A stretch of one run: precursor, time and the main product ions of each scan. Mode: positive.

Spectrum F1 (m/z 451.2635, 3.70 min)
(151.049,867); (182.100,948); (227.130,988); (233.089,1230); (245.141,847); (279.043,887); (295.151,1210); (307.145,1109); (389.226,826); (393.226,927); (426.125,826); (433.225,1049); (449.247,1593); (451.266,10000)

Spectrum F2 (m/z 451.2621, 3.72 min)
(245.094,1168); (249.145,1288); (255.131,1078); (325.156,1198); (335.180,1138); (375.186,1108); (378.206,1227); (406.729,1138); (413.241,1257); (433.229,1348); (433.266,1317); (449.212,1377); (449.251,5840); (451.266,10000)

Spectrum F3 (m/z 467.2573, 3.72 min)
(77.040,1772); (169.123,1727); (198.089,1682); (225.083,2000); (226.130,1727); (245.119,2000); (265.144,3501); (267.154,1772); (271.165,1818); (351.182,2727); (356.133,2773); (371.094,1954); (465.247,4092); (467.262,10000)

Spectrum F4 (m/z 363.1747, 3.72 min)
(85.030,3555); (105.024,3889); (107.077,3555); (155.070,3223); (203.129,7554); (241.175,3445); (249.149,6113); (250.167,3889); (344.179,4443); (345.227,10000); (346.236,3555); (347.189,5000); (361.156,4111); (363.177,9556)

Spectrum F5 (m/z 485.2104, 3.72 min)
(109.104,1584); (123.042,3020); (183.060,1782); (231.137,1534); (245.081,1534); (263.129,1683); (301.089,1732); (303.110,1584); (401.206,1732); (446.494,2030); (483.194,2327); (483.250,2426); (483.284,1584); (485.217,10000)

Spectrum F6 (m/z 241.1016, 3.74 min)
(116.006,8665); (124.080,7109); (125.058,6888); (155.074,9779); (163.081,9108); (166.052,8001); (177.066,7109); (179.093,8001); (188.076,10000); (206.087,7552); (209.077,10000); (214.001,7109); (222.117,8665); (233.112,8444)

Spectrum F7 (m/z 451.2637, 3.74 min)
(122.116,1041); (182.083,1069); (209.114,1041); (212.094,986); (279.115,1479); (287.158,986); (335.185,1918); (413.215,1151); (415.247,1891); (432.238,1123); (435.266,1178); (449.182,1151); (449.252,4329); (451.267,10000)

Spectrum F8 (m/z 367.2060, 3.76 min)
(93.066,2435); (111.079,2244); (123.077,2179); (145.056,2179); (145.104,2179); (159.078,2179); (183.099,2179); (195.098,7114); (267.154,4487); (284.142,2307); (293.211,2307); (365.134,4871); (365.198,10000); (367.211,8462)

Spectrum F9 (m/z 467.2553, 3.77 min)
(131.088,1946); (159.118,2054); (161.096,2162); (166.089,1946); (198.087,2108); (253.149,2054); (265.145,2487); (308.168,1838); (380.154,1838); (386.120,2162); (413.207,2542); (419.242,1946); (465.246,10000); (467.261,8325)

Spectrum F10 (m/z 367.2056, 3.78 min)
(109.060,2534); (167.168,2400); (189.124,2467); (193.121,3000); (207.095,3000); (219.085,2734); (267.159,3201); (274.111,2534); (347.183,3867); (349.202,2267); (365.191,5933); (365.230,2666); (365.304,2333); (367.208,10000)

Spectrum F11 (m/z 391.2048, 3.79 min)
(113.065,3366); (149.978,3268); (193.118,3467); (201.024,3959); (211.074,3467); (251.124,4060); (269.138,3662); (278.091,5940); (291.163,4653); (318.215,3662); (375.170,3467); (376.252,3467); (389.154,4555); (389.194,10000)

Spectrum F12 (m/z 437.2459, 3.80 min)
(155.074,1613); (167.106,1371); (187.077,1613); (251.126,1693); (253.082,1572); (266.105,1693); (275.081,1411); (283.082,1451); (297.144,1411); (409.403,1774); (421.199,1371); (435.235,7178); (435.267,4636); (437.247,10000)

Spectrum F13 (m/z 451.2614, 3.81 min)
(129.083,1229); (135.102,1160); (187.110,1229); (196.973,1262); (197.079,1296); (214.125,1160); (251.090,1262); (251.132,1570); (285.146,1775); (393.234,1638); (433.252,3242); (442.089,1229); (449.247,4436); (451.263,10000)

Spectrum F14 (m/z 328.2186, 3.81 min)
(90.948,2384); (95.048,2318); (112.080,2252); (138.102,2318); (143.070,2185); (167.053,2252); (181.087,2781); (209.114,3311); (237.088,2715); (237.146,2384); (282.185,3774); (288.160,2847); (312.278,2517); (328.221,10000)

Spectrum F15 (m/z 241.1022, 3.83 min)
(91.053,1666); (97.066,2778); (99.040,2778); (183.129,2778); (189.115,1875); (207.134,2014); (214.110,2153); (217.058,1736); (223.096,1945); (223.120,2291); (224.103,3057); (225.145,1875); (231.100,2153); (241.104,10000)

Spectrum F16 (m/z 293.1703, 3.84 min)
(93.070,1907); (98.991,1547); (109.104,1598); (127.106,1855); (155.110,2371); (163.109,1598); (193.151,1598); (201.128,3145); (209.120,3350); (221.099,2010); (229.194,1907); (253.132,1700); (259.082,1598); (293.170,10000)

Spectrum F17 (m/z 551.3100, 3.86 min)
(149.062,2419); (196.071,1936); (231.173,1936); (259.214,2205); (269.126,2473); (349.200,2151); (393.220,2258); (413.223,2312); (437.224,2097); (453.178,2097); (478.714,1990); (549.255,2043); (549.299,5537); (551.317,10000)

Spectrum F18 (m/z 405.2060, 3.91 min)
(141.092,3714); (143.077,4286); (187.097,4570); (195.107,3619); (227.125,6378); (245.140,4668); (291.170,3809); (301.710,3714); (305.228,3524); (307.154,5714); (323.140,5047); (355.160,3524); (373.223,4763); (387.201,10000)

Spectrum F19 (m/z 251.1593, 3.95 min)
(85.101,855); (109.096,1010); (113.056,855); (123.079,803); (125.099,1010); (151.110,777); (155.896,907); (163.104,1295); (175.114,958); (183.066,958); (207.141,777); (233.157,1373); (242.113,777); (251.163,10000)

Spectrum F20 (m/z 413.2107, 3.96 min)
(152.081,1757); (205.125,1147); (233.076,1183); (255.121,1147); (282.155,1255); (290.186,1757); (305.100,1362); (372.146,1290); (377.224,1649); (393.221,1577); (397.230,1757); (411.197,1219); (411.236,1577); (413.212,10000)

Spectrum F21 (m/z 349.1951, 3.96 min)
(113.060,1630); (123.044,1035); (143.068,1097); (166.127,1066); (210.097,1035); (233.113,1630); (247.140,972); (304.151,1223); (315.157,972); (320.173,1066); (330.101,1066); (347.183,1254); (347.241,1066); (349.199,10000)

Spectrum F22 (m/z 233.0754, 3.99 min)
(131.995,8825); (147.117,5294); (148.082,5882); (157.062,9118); (160.099,10000); (180.081,6469); (189.091,9412); (202.013,7355); (214.149,6469); (215.056,9706); (215.144,7355); (217.076,7057); (219.926,7943); (226.097,9706)

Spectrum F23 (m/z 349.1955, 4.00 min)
(123.082,2056); (147.081,1305); (181.080,1344); (221.082,1462); (233.115,2056); (267.162,1423); (269.201,1344); (291.160,1542); (299.132,1344); (317.140,1305); (325.159,1462); (332.159,1305); (333.115,1305); (349.199,10000)

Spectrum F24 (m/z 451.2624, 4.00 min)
(163.074,1144); (192.073,799); (233.118,821); (245.134,864); (312.145,842); (313.121,799); (335.183,1836); (375.211,756); (391.232,842); (393.229,2181); (431.072,799); (449.186,994); (449.252,3606); (451.267,10000)

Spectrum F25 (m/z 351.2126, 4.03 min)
(101.060,1464); (107.090,1610); (130.094,1659); (142.060,1561); (145.064,2097); (153.088,1854); (184.069,1415); (191.139,1805); (259.141,1659); (293.179,1561); (331.050,1854); (333.213,2585); (349.199,7754); (351.212,10000)

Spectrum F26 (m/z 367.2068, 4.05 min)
(99.048,2408); (171.086,2993); (177.125,3430); (210.054,2554); (217.103,2408); (222.131,2773); (245.073,2920); (251.122,2920); (263.080,4526); (312.156,2773); (350.173,2482); (352.171,2773); (365.230,3284); (367.208,10000)

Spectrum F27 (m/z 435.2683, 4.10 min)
(111.085,1146); (169.078,1210); (189.109,1720); (227.129,1560); (245.134,2261); (318.194,1306); (335.181,1783); (335.247,1115); (377.236,1274); (384.202,1274); (401.219,2166); (433.227,2484); (433.253,3376); (435.270,10000)

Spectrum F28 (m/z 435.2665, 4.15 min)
(167.137,1064); (224.098,1094); (227.128,1094); (231.104,1185); (235.090,1155); (251.167,1520); (261.112,2340); (279.169,1064); (319.150,1793); (417.260,2462); (433.165,1185); (433.220,2644); (433.258,1975); (435.270,10000)

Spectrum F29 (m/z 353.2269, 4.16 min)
(151.078,799); (163.073,891); (181.090,799); (189.044,708); (195.116,776); (199.063,799); (213.113,708); (231.098,1005); (291.113,731); (333.204,913); (337.172,1278); (351.149,753); (351.212,4453); (353.230,10000)

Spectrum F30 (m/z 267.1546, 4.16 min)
(111.079,1355); (137.093,1215); (149.063,1262); (175.108,1401); (183.133,1309); (187.094,1309); (207.140,1401); (213.040,1262); (229.074,1542); (235.090,1309); (247.086,1636); (249.131,1355); (256.114,1401); (267.156,10000)

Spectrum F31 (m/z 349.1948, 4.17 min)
(91.083,1406); (139.077,1118); (155.099,1214); (173.120,1821); (183.135,1086); (205.202,1214); (208.104,1246); (210.100,1278); (213.148,1438); (261.280,1182); (263.119,1533); (275.216,1182); (295.228,1246); (349.197,10000)

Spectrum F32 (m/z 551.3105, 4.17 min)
(171.097,6283); (183.195,5129); (190.100,5129); (195.063,4615); (277.146,5129); (309.202,5000); (315.196,4744); (335.189,7307); (353.205,8717); (375.187,4873); (435.268,4744); (443.205,5129); (470.455,4873); (549.305,10000)

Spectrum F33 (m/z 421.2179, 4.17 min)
(174.166,1736); (197.152,1653); (217.146,2520); (245.134,1901); (246.141,2148); (247.077,1694); (249.062,1694); (295.196,1942); (369.231,2769); (370.241,1694); (387.236,10000); (388.237,3347); (404.248,1694); (419.238,3596)

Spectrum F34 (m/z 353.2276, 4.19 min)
(107.042,1122); (140.115,1023); (151.099,1188); (196.068,1188); (210.154,1188); (220.105,1221); (235.104,1089); (256.123,1122); (263.098,1056); (335.137,1056); (335.163,1387); (347.202,1287); (351.211,1584); (353.227,10000)

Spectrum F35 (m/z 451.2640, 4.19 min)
(182.064,638); (203.143,851); (234.089,677); (251.128,1180); (251.165,638); (265.082,677); (267.161,986); (301.678,657); (321.209,677); (383.010,657); (405.664,638); (433.255,1296); (449.251,3132); (451.264,10000)

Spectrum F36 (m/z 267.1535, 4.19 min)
(99.078,1462); (141.092,1604); (165.124,1321); (167.069,1698); (167.100,1556); (189.161,1604); (191.138,1368); (197.084,1368); (201.153,1273); (205.118,1415); (237.145,1368); (248.129,1273); (256.129,1415); (267.156,10000)

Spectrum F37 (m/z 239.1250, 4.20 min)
(95.048,3296); (117.095,4285); (149.055,3406); (163.045,3735); (163.074,10000); (164.075,4395); (169.119,3186); (177.007,3516); (188.972,3625); (202.097,4614); (203.081,3296); (205.121,3296); (222.128,3406); (239.123,8130)

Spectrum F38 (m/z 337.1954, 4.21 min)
(149.057,809); (178.074,657); (201.072,591); (223.133,613); (229.894,700); (231.055,853); (243.161,678); (273.122,613); (322.235,809); (332.380,678); (335.154,853); (335.181,700); (335.217,1006); (337.200,10000)

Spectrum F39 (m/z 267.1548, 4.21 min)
(119.089,1315); (125.060,961); (187.023,897); (194.149,994); (195.082,961); (202.104,961); (209.131,1089); (211.053,930); (213.043,930); (249.143,897); (251.091,1122); (251.161,897); (255.092,897); (267.157,10000)

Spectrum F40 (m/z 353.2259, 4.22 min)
(173.082,2075); (173.119,2013); (183.124,2452); (226.117,2327); (232.975,1887); (234.101,2201); (247.124,1887); (271.174,1949); (277.149,2075); (291.211,1824); (307.127,2327); (351.179,4214); (351.216,8174); (353.229,10000)

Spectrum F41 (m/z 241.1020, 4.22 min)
(106.037,3130); (123.112,2610); (125.104,3914); (128.069,2435); (138.102,3218); (153.095,2087); (156.060,2610); (163.073,2087); (164.074,2087); (191.144,2610); (221.144,2347); (225.145,2087); (231.173,2695); (241.104,10000)

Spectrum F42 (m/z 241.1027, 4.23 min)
(89.023,1510); (93.059,1771); (158.042,1666); (166.073,1875); (182.091,1615); (197.104,1927); (199.105,1719); (210.088,1666); (215.024,1719); (217.097,1875); (223.103,1562); (230.115,1979); (231.116,2031); (241.105,10000)

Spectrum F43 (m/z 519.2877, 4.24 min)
(125.058,5454); (161.083,5606); (173.111,6514); (192.073,8486); (215.086,5454); (225.112,5454); (241.122,5757); (249.138,5908); (280.143,5303); (295.154,6666); (331.144,5303); (516.505,6211); (517.243,7123); (517.289,10000)

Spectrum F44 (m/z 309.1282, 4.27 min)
(93.073,907); (95.056,1054); (95.077,907); (121.101,833); (150.137,956); (155.109,784); (175.147,833); (180.071,711); (229.116,809); (235.102,1054); (290.169,809); (293.206,1127); (307.146,1226); (309.130,10000)

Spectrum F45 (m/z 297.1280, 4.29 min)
(99.047,8916); (113.063,9186); (127.079,8647); (144.068,10000); (151.112,8377); (165.089,8916); (183.085,8647); (231.053,8647); (242.088,8916); (249.113,9730); (263.129,8377); (277.190,9730); (281.219,9456); (295.193,8377)

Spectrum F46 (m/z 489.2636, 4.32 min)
(125.094,5999); (188.079,5064); (209.085,4798); (234.074,5864); (247.099,5466); (261.107,10000); (290.166,4933); (333.162,5999); (335.179,5199); (349.155,5732); (349.198,5064); (387.209,5331); (471.242,5999); (487.237,5199)

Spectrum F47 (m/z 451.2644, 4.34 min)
(125.100,2581); (183.099,1279); (189.113,2186); (190.121,1511); (227.128,7905); (228.131,2256); (245.137,7886); (301.094,1418); (397.221,2976); (415.234,10000); (416.236,3535); (449.219,1488); (449.253,5933); (451.269,3115)

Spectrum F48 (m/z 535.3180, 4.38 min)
(109.069,1199); (199.128,1273); (205.090,1910); (217.122,1273); (295.201,1273); (417.218,2622); (431.729,1498); (449.250,1236); (501.325,1573); (515.249,1498); (517.314,1686); (533.197,2173); (533.302,3147); (535.323,10000)

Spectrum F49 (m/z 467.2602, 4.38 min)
(124.044,2405); (159.120,3101); (183.103,3164); (188.117,2025); (204.119,2532); (261.107,5444); (279.149,2279); (368.208,2468); (449.248,2025); (449.304,2468); (465.204,4050); (465.244,6646); (465.283,10000); (467.258,7153)

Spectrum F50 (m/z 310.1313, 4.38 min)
(81.072,5175); (99.082,4234); (119.087,4234); (127.075,3764); (173.064,4352); (189.131,3764); (209.048,6001); (234.155,3999); (247.218,4940); (250.104,4352); (251.129,3764); (293.181,3999); (293.204,4234); (310.133,10000)

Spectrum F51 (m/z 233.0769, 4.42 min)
(110.107,2290); (121.064,458); (157.099,2290); (157.172,992); (191.064,2290); (199.142,2137); (200.084,3206); (217.114,1680); (231.115,2443); (233.077,10000)

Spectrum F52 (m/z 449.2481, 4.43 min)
(193.121,4580); (210.088,1947); (227.058,2527); (245.142,2683); (249.108,2368); (249.140,2527); (250.150,2316); (251.123,2421); (351.218,3999); (394.234,1947); (427.209,1947); (431.239,3210); (447.237,3420); (449.248,10000)

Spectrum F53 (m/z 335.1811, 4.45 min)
(133.102,2590); (135.079,2230); (135.116,2517); (149.055,3167); (168.075,2517); (170.108,2374); (179.075,2302); (179.104,2590); (201.166,2517); (233.124,2302); (275.071,2374); (290.213,2374); (299.183,2374); (335.183,10000)

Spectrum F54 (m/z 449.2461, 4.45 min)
(109.025,2385); (183.085,1697); (191.101,2981); (211.123,1926); (250.155,1926); (267.097,1743); (309.170,1835); (330.654,1652); (351.211,2708); (421.201,1790); (431.239,1881); (447.239,1790); (447.268,1790); (449.248,10000)

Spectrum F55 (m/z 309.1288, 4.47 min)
(116.014,791); (123.046,598); (137.060,703); (151.115,598); (172.080,580); (233.188,650); (256.063,685); (274.144,773); (275.197,685); (283.112,668); (293.212,1125); (307.148,650); (307.191,668); (309.130,10000)

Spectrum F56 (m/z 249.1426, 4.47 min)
(129.085,769); (133.091,2142); (149.102,1483); (162.027,2142); (167.103,1483); (187.061,1208); (195.049,1208); (206.115,1373); (209.048,934); (210.089,1758); (217.118,1868); (225.032,1648); (233.207,879); (249.144,10000)

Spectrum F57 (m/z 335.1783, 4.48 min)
(99.070,6379); (149.073,7230); (155.072,6596); (169.050,6168); (174.061,6596); (194.091,7019); (235.111,6596); (271.122,6808); (311.119,6808); (319.190,6379); (320.151,6808); (325.184,8509); (333.140,7230); (333.204,10000)

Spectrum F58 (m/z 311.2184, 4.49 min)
(100.020,6734); (116.016,5867); (123.040,9234); (123.080,5771); (166.954,8849); (183.099,6542); (223.019,5578); (275.164,4425); (275.203,4425); (293.172,7307); (293.198,5964); (309.130,10000); (309.201,4425); (311.221,4521)

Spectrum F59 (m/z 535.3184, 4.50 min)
(207.101,2869); (251.120,2213); (262.117,1598); (265.105,2172); (269.141,1681); (273.166,1558); (297.151,1598); (379.212,1803); (415.244,1476); (430.213,1639); (435.201,1926); (517.318,1681); (533.307,6763); (535.325,10000)

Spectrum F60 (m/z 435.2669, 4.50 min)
(181.048,1041); (225.104,1041); (256.097,1262); (297.169,1609); (308.071,1072); (313.154,1104); (320.173,1262); (386.128,1104); (401.234,1862); (415.233,1136); (417.266,2556); (433.213,1324); (433.254,5933); (435.272,10000)

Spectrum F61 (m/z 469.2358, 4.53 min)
(97.067,971); (99.078,1392); (159.015,1050); (167.120,919); (193.049,997); (213.090,919); (225.111,1129); (265.105,2152); (266.112,1155); (349.197,1207); (449.753,1024); (466.248,1181); (467.230,1602); (469.241,10000)

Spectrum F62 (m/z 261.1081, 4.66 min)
(107.088,1340); (113.060,3630); (113.109,1899); (123.046,1509); (142.121,1676); (183.101,1396); (192.065,2235); (202.067,2123); (227.167,1899); (228.096,1509); (243.093,1396); (252.102,1564); (252.159,2515); (261.108,10000)

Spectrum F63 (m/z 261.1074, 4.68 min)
(113.059,3193); (114.062,1666); (173.069,1805); (184.075,1157); (227.056,1343); (227.164,1065); (237.155,972); (243.074,1296); (243.127,1250); (245.075,1204); (245.124,1157); (249.125,1065); (253.089,1666); (261.110,10000)

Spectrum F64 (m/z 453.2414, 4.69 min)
(109.065,1715); (202.070,1666); (260.133,1666); (267.116,1666); (295.687,1715); (300.107,1765); (301.150,1912); (343.186,1666); (374.180,1814); (412.128,1765); (437.254,2402); (451.224,3579); (451.271,5049); (453.242,10000)

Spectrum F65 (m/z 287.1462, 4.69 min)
(93.073,1067); (113.060,10000); (114.064,2174); (141.071,1660); (179.142,1067); (199.069,1067); (201.041,1542); (213.174,1581); (218.099,1146); (251.203,1542); (265.128,1462); (266.109,1265); (271.145,1067); (278.161,1818)

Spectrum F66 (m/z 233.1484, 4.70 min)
(95.085,1201); (109.069,942); (109.096,1006); (121.103,974); (124.993,1266); (159.060,1169); (160.077,909); (164.151,1201); (192.090,909); (214.059,974); (214.126,909); (223.074,974); (225.038,909); (233.149,10000)

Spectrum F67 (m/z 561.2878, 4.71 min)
(127.100,5567); (201.114,4809); (213.113,7467); (227.130,10000); (387.200,5567); (388.212,5188); (401.211,4809); (402.197,4431); (447.274,5822); (525.272,6073); (528.244,4556); (543.282,8480); (549.676,4684); (559.318,5441)

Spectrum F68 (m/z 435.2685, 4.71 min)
(114.062,1697); (151.085,1467); (167.083,1514); (187.113,1790); (193.121,2385); (193.154,1652); (235.136,1605); (251.097,1467); (253.146,1514); (337.207,2522); (417.253,1926); (433.223,4495); (433.256,4954); (435.272,10000)

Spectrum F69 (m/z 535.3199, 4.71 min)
(104.107,4016); (184.074,10000); (191.105,3381); (249.108,3663); (274.108,3874); (335.181,4156); (394.235,4225); (419.251,5422); (435.273,3381); (462.259,3592); (515.308,3241); (518.323,4862); (533.274,6903); (533.316,7394)

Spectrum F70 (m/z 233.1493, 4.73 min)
(101.060,618); (123.044,618); (130.986,909); (167.145,1273); (180.087,1164); (183.087,764); (183.975,836); (189.052,909); (199.148,764); (201.041,764); (220.777,218); (226.100,1345); (233.150,10000)

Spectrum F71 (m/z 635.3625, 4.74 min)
(157.085,2856); (177.056,4443); (189.114,4683); (225.122,4761); (245.140,5479); (290.189,3174); (335.217,3096); (369.229,2937); (393.233,3096); (419.241,3174); (455.242,3096); (483.144,3096); (581.339,3491); (633.357,10000)

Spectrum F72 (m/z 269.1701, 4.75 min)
(97.108,439); (105.035,439); (137.081,512); (173.140,556); (186.071,512); (221.020,439); (223.130,5825); (224.135,644); (225.142,439); (241.042,468); (249.110,483); (250.942,454); (251.132,454); (269.173,10000)

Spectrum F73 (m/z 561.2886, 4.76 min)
(151.113,6274); (189.112,5098); (227.128,10000); (245.142,7158); (347.182,5688); (348.659,4412); (363.212,5293); (373.179,6274); (415.229,8823); (505.326,6963); (540.356,4509); (545.293,5195); (559.306,4412); (559.356,4412)

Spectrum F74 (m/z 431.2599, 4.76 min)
(134.102,4146); (137.060,4268); (165.035,4268); (170.098,4146); (189.126,4023); (213.093,4268); (227.126,5732); (244.156,4634); (245.136,6465); (266.118,4878); (282.131,5000); (283.075,4268); (375.669,4023); (413.249,10000)

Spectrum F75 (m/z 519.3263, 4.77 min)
(137.063,1937); (207.097,3142); (249.129,1990); (251.091,2303); (253.165,1937); (287.141,2095); (319.154,2042); (419.237,2671); (485.340,1885); (502.315,2251); (517.218,3560); (517.273,2251); (517.315,2932); (519.328,10000)

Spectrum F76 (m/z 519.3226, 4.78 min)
(163.110,2500); (214.104,1938); (291.160,2805); (315.168,2041); (338.186,1887); (343.118,2092); (387.204,2142); (419.241,1887); (485.315,2347); (501.314,2092); (509.743,1837); (517.277,4644); (517.316,3264); (519.326,10000)

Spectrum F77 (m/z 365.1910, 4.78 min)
(91.022,4570); (151.074,4322); (176.047,4692); (240.093,4692); (243.114,3949); (247.168,3949); (265.106,4075); (266.762,4075); (309.155,3827); (349.241,4692); (355.163,3827); (363.178,4075); (363.217,9139); (365.196,10000)

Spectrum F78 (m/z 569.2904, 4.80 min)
(165.068,2178); (167.003,2129); (175.118,2426); (223.171,1881); (260.135,1980); (265.104,2426); (275.134,2625); (409.184,2625); (443.699,2129); (566.263,2524); (566.364,2822); (567.311,6187); (567.362,2722); (569.295,10000)

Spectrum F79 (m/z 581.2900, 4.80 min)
(173.074,2240); (209.118,2605); (267.191,2031); (337.096,2551); (383.167,2188); (393.197,2240); (395.200,2084); (407.200,2812); (419.152,2084); (421.162,2291); (464.261,2291); (562.309,2344); (579.349,9478); (581.291,10000)

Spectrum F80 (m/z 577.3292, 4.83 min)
(123.046,4331); (147.122,4124); (205.128,3711); (218.105,3813); (223.133,4124); (247.170,3711); (276.126,4124); (290.054,3711); (291.157,4536); (337.202,4124); (463.271,4846); (575.308,9897); (575.345,6392); (577.332,10000)

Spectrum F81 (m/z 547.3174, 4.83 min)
(167.116,6413); (173.093,6605); (209.082,6413); (213.122,7545); (301.178,6413); (321.118,6413); (367.241,6413); (386.206,7545); (403.202,6605); (407.221,7359); (412.242,6605); (423.198,6982); (545.337,10000); (547.319,7545)

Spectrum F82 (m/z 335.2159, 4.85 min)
(105.098,6417); (111.079,6604); (163.075,6417); (167.075,8679); (176.143,8112); (206.087,6417); (221.087,7551); (223.102,6604); (250.148,6417); (253.178,8492); (292.116,7738); (317.210,7171); (328.125,7171); (333.203,10000)

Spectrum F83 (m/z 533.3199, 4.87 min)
(97.101,1726); (106.107,1549); (143.123,1549); (166.060,1549); (184.073,3496); (217.129,1903); (267.136,1637); (345.226,1726); (367.183,1593); (373.220,1770); (380.172,1593); (531.249,2168); (531.297,3806); (533.312,10000)

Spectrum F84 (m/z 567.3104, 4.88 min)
(177.053,1833); (200.102,2111); (213.113,2278); (247.093,1888); (267.079,2444); (269.145,1945); (293.138,2278); (360.672,1888); (426.215,2278); (447.217,2000); (564.363,3389); (565.304,2222); (565.371,7612); (567.313,10000)

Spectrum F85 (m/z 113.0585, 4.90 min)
(85.292,840); (113.060,10000)

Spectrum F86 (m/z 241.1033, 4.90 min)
(106.039,2932); (109.100,4661); (113.059,4360); (113.103,2482); (153.149,2180); (160.087,3008); (165.084,1954); (177.130,1578); (195.130,1578); (207.140,2781); (213.046,2330); (230.018,1578); (233.082,2106); (241.104,10000)

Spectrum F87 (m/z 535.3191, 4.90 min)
(184.075,2209); (191.147,1610); (268.139,1686); (293.131,1423); (309.169,1610); (351.245,1947); (430.712,1461); (433.245,1461); (516.299,1461); (533.212,1910); (533.279,2097); (533.309,7603); (533.369,1610); (535.325,10000)

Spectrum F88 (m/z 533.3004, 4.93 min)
(93.071,4150); (179.064,2856); (184.066,2449); (213.081,2585); (249.059,2925); (257.106,2722); (299.125,2993); (417.222,3469); (473.263,2517); (478.323,3062); (531.251,2788); (531.294,7417); (531.353,4490); (533.307,10000)

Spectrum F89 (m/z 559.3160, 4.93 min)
(125.094,4917); (143.108,6084); (157.085,4583); (189.113,6499); (227.129,4666); (231.120,5083); (233.073,5249); (355.215,4751); (401.216,7417); (415.239,4583); (541.304,5669); (543.310,10000); (559.312,9834); (559.319,5752)

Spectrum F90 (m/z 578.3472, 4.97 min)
(171.099,4148); (275.138,4468); (337.110,5317); (355.214,10000); (373.227,4255); (387.234,5317); (401.212,4363); (415.236,4680); (437.256,4788); (525.306,4788); (543.319,7129); (575.317,6064); (576.302,6704); (578.343,5107)

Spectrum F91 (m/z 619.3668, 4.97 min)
(187.116,3981); (244.097,3884); (245.139,6897); (369.230,4854); (379.206,5146); (413.209,4176); (415.221,6897); (431.269,6022); (432.267,4370); (435.211,4468); (599.310,5341); (613.805,4176); (617.311,5146); (617.364,10000)

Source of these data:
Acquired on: maXis
Run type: blank
Method: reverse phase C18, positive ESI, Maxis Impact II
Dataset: Lululemon clothes study
Keywords: clothes, beauty
